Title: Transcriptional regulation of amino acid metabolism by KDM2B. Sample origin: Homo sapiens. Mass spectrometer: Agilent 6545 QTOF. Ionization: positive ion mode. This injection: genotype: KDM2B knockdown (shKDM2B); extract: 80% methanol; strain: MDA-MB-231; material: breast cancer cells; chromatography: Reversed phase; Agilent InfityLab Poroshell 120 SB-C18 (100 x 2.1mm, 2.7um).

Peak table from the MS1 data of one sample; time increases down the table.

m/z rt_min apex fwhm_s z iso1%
311.1843 16.60 1.8e5 5 - -
390.2846 16.62 1.3e6 4 - -
133.1010 16.62 9.4e5 6 1 12
199.1797 16.62 8.3e5 113 - -
309.3260 16.62 3.8e5 4 - -
329.2104 16.62 3.0e5 3 - -
354.3166 16.62 2.6e5 6 - -
460.4437 16.62 1.9e5 5 - -
310.3096 16.62 1.7e5 6 - -
210.0061 16.62 1.7e5 61 - -
611.4174 16.62 1.7e5 3 - -
440.4083 16.63 9.0e5 4 - -
632.3443 16.63 1.9e5 10 - -
278.1592 16.63 1.8e5 16 - -
197.1533 16.63 1.6e5 10 - -
723.2697 16.63 1.6e5 21 - -
327.2633 16.64 4.0e5 4 - -
211.1799 16.64 3.3e5 20 - -
221.1894 16.64 3.3e5 55 - -
292.2097 16.64 1.7e5 4 - -
469.4176 16.64 1.6e5 9 - -
525.4355 16.65 3.9e5 9 - -
205.1252 16.65 2.5e5 10 - -
139.9629 16.65 1.9e5 8 - -
557.4753 16.65 1.8e5 4 - -
83.0608 16.65 1.8e5 13 - -
869.6938 16.65 1.7e5 8 - -
625.3448 16.65 1.7e5 11 - -
213.1591 16.65 1.7e5 8 - -
185.1644 16.66 3.1e5 73 - -
572.4849 16.66 1.6e5 9 - -
492.3224 16.67 9.3e5 12 1 35
389.3712 16.67 2.5e5 9 - -
313.2730 16.67 2.5e5 13 - -
97.7309 16.67 1.7e5 8 - -
225.2208 16.68 3.8e5 5 - -
418.3780 16.68 2.1e5 12 - -
477.4151 16.68 2.1e5 6 - -
319.2947 16.68 2.0e5 31 - -
681.4820 16.68 1.9e5 28 - -
285.2413 16.70 1.1e6 5 1 23
89.1158 16.70 5.5e5 113 - -
592.4951 16.70 2.7e5 51 - -
533.4641 16.70 2.4e5 9 - -
293.1740 16.70 2.1e5 18 - -
525.3231 16.70 1.6e5 4 - -
288.2525 16.71 7.6e5 5 - -
314.2682 16.71 4.5e5 4 - -
396.2409 16.71 3.4e5 5 - -
520.3533 16.71 2.3e5 9 - -
334.1849 16.71 1.9e5 22 - -
317.3037 16.72 3.0e5 14 - -
511.4707 16.72 2.8e5 18 - -
307.2009 16.72 1.9e5 20 - -
358.3666 16.73 4.8e5 6 - -
396.4070 16.73 3.2e5 5 - -
131.9611 16.73 2.2e5 12 - -
237.2208 16.73 1.8e5 5 - -
90.0916 16.73 1.7e5 17 - -
223.2051 16.74 3.1e5 7 - -
308.2941 16.74 2.8e5 10 - -
227.2111 16.74 2.7e5 7 - -
341.3503 16.74 2.1e5 11 - -
265.2521 16.74 1.6e5 10 - -
675.6740 16.75 8.8e5 10 - -
467.4073 16.75 7.1e5 87 - -
514.4494 16.75 5.6e5 6 - -
199.0105 16.75 5.5e5 105 - -
474.4592 16.75 4.4e5 13 - -
356.3706 16.75 3.6e5 11 - -
439.4324 16.75 3.4e5 18 - -
120.9793 16.76 7.3e5 175 - -
764.7290 16.76 7.2e5 12 1 70
395.4047 16.76 5.6e5 6 - -
373.3656 16.76 4.6e5 7 - -
201.0059 16.76 2.5e5 47 - -
277.1792 16.76 2.1e5 12 - -
134.9582 16.76 2.0e5 5 - -
125.9842 16.76 1.6e5 19 - -
360.3224 16.77 9.2e5 10 - -
272.2573 16.77 5.5e5 4 1 25
381.3727 16.77 2.6e5 14 - -
325.3204 16.79 5.8e5 4 - -
676.6772 16.79 5.6e5 10 - -
321.3145 16.79 4.9e5 11 - -
448.3487 16.79 3.9e5 37 - -
451.3933 16.79 3.4e5 21 - -
194.1171 16.79 2.9e5 7 - -
111.0805 16.79 2.9e5 5 - -
441.2970 16.79 2.8e5 5 - -
312.3617 16.79 2.4e5 7 - -
322.3175 16.79 2.1e5 5 - -
148.1116 16.79 2.0e5 5 - -
181.1695 16.79 1.7e5 30 - -
355.3677 16.80 1.3e6 14 - -
416.2658 16.80 2.6e5 4 - -
176.1430 16.80 2.4e5 64 - -
133.9597 16.80 2.2e5 23 - -
351.3249 16.80 1.9e5 7 - -
166.0973 16.80 1.7e5 3 - -
133.1009 16.81 7.6e5 18 - -
438.2650 16.81 7.2e5 13 1 37
354.3171 16.81 3.7e5 5 - -
480.1556 16.81 2.6e5 6 - -
490.4444 16.81 2.2e5 6 - -
453.4105 16.82 4.1e5 6 - -
474.4508 16.82 4.0e5 12 - -
389.3608 16.82 3.2e5 20 - -
383.1391 16.82 2.7e5 4 - -
505.4085 16.82 1.8e5 3 - -
389.1117 16.82 1.7e5 7 - -
766.7359 16.82 1.6e5 10 - -
300.2891 16.83 2.9e5 3 - -
395.4015 16.84 4.1e5 3 - -
359.2966 16.84 2.5e5 20 - -
468.3512 16.84 1.6e5 5 - -
432.4385 16.85 3.1e5 5 - -
393.3394 16.85 2.5e5 6 - -
396.4074 16.85 2.4e5 12 - -
624.4667 16.85 2.3e5 17 - -
287.2578 16.85 2.2e5 5 - -
278.2681 16.85 2.1e5 4 - -
261.2417 16.85 2.0e5 3 - -
209.1532 16.85 1.8e5 12 - -
592.4928 16.85 1.8e5 7 - -
327.3363 16.87 7.7e5 4 - -
494.1721 16.87 1.7e5 3 - -
213.1955 16.88 2.3e5 9 - -
591.3180 16.89 3.3e5 25 - -
227.2112 16.89 2.5e5 16 - -
100.9318 16.89 2.5e5 10 - -
605.3334 16.89 2.2e5 14 - -
126.0258 16.89 1.7e5 8 - -
477.4145 16.89 1.6e5 4 - -
631.4962 16.90 2.2e5 7 - -
180.1090 16.90 2.1e5 11 - -
529.3368 16.91 4.0e5 22 - -
460.2921 16.91 3.9e5 4 - -
325.3103 16.91 1.8e5 9 - -
366.3211 16.92 6.1e5 5 - -
330.2087 16.92 5.1e5 18 - -
454.4425 16.92 4.3e5 6 - -
354.3550 16.92 3.1e5 5 - -
440.2668 16.92 2.7e5 3 - -
568.3475 16.92 2.6e5 14 - -
581.4631 16.92 2.3e5 5 - -
322.2946 16.92 2.2e5 3 - -
638.5350 16.92 1.9e5 5 - -
116.1433 16.93 1.1e6 256 - -
344.3150 16.93 6.0e5 7 - -
326.2678 16.93 5.9e5 6 - -
374.3439 16.93 4.5e5 27 - -
490.4080 16.93 2.3e5 10 - -
283.2624 16.95 1.4e6 13 1 20
220.1772 16.95 3.2e5 12 - -
686.4313 16.95 2.4e5 8 - -
638.3616 16.95 1.8e5 14 - -
319.9147 16.95 1.6e5 5 - -
465.3746 16.96 6.7e5 27 - -
274.2732 16.96 4.6e5 84 - -
328.3202 16.96 3.4e5 7 - -
774.2510 16.96 2.6e5 18 - -
534.3325 16.96 2.2e5 5 - -
144.1379 16.96 1.7e5 10 - -
143.1064 16.96 1.7e5 5 - -
353.3236 16.97 1.2e6 31 - -
121.0678 16.97 5.5e5 5 - -
511.4710 16.97 4.2e5 16 - -
205.1614 16.97 3.6e5 18 - -
194.1535 16.97 2.9e5 22 - -
290.2685 16.97 1.9e5 6 - -
381.2964 16.98 7.5e5 7 1 19
253.2151 16.98 4.6e5 3 - -
367.3674 16.98 4.6e5 15 - -
265.2519 16.98 2.7e5 14 - -
271.2260 16.99 1.1e6 5 - -
288.2523 16.99 8.3e5 4 - -
272.2573 16.99 4.4e5 6 - -
592.4367 16.99 2.9e5 9 - -
554.1744 16.99 2.2e5 5 - -
704.7071 17.00 1.2e6 9 - -
705.7106 17.00 9.7e5 7 - -
454.3725 17.00 9.1e5 4 - -
295.2736 17.00 6.5e5 19 1 29
373.3665 17.00 3.3e5 7 - -
459.2384 17.00 2.6e5 5 - -
586.5099 17.00 2.5e5 19 - -
239.1271 17.00 2.3e5 25 - -
609.3647 17.00 2.0e5 11 - -
330.2627 17.00 1.7e5 8 - -
341.3039 17.01 6.3e5 12 - -
432.4488 17.01 4.9e5 10 - -
269.2469 17.01 2.6e5 5 - -
504.3192 17.01 2.2e5 3 - -
876.7661 17.01 1.7e5 12 - -
498.3993 17.02 8.0e5 4 - -
408.2297 17.02 3.8e5 3 - -
205.1251 17.02 2.6e5 3 - -
333.3334 17.02 2.2e5 5 - -
1081.7042 17.02 2.0e5 4 - -
